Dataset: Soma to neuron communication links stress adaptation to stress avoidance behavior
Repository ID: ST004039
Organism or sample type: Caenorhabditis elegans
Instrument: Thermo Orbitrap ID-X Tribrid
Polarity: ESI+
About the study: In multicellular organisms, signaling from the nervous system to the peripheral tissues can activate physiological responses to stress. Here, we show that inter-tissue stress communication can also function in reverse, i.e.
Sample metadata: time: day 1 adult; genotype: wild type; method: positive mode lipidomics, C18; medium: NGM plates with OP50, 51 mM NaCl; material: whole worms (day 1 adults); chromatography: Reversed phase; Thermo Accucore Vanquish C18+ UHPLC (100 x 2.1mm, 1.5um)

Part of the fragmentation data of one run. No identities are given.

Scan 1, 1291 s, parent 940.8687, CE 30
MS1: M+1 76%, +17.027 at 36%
strong (>30%): 116.8782 180.0588 272.2195 578.7090

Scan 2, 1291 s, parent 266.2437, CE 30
strong (>30%): 102.1275
weak (<5%): 52.9462 53.2746 59.3558 75.8124 111.0444 152.5575 177.3755

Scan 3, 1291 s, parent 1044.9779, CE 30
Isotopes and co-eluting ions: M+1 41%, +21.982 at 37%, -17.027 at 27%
strong (>30%): 225.8822 242.2979 292.2501 762.1926

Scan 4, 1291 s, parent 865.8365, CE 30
strong (>30%): 95.0853 102.1197 109.1011 335.6749 551.5137 564.5026 565.5163 566.5366 578.5253 579.5433 592.5407 593.5508 606.5562 833.3383

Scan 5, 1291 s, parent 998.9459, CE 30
strong (>30%): 109.1012 133.1015 493.9541 676.6467 677.6427 684.6151 685.6072

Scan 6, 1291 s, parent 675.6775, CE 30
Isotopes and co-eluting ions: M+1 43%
strong (>30%): 98.2856 102.5624 139.4382 198.6920 225.9026 293.1117

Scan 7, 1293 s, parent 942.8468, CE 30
strong (>30%): 203.2613 629.5546 646.5895 942.8529

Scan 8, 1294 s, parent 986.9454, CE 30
strong (>30%): 109.1009 121.1008 123.1172 192.2444 642.5560 644.5703 659.5929 660.5970 662.6132 663.6232 673.5977 687.6276
medium (5-30%): 548.6319 898.7150

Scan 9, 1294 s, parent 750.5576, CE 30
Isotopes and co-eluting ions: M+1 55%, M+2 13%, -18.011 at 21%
strong (>30%): 88.1119
weak (<5%): 165.8494 185.0345 303.6711

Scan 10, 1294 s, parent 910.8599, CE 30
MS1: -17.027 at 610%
strong (>30%): 117.8428 446.2339 609.5612 622.5791 628.0765

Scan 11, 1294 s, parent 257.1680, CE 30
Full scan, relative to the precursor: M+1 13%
strong (>30%): 257.1672
medium (5-30%): 173.9248 186.1882 235.1736

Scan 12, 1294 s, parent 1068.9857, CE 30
strong (>30%): 276.6733 277.1431 987.0838 1046.6383
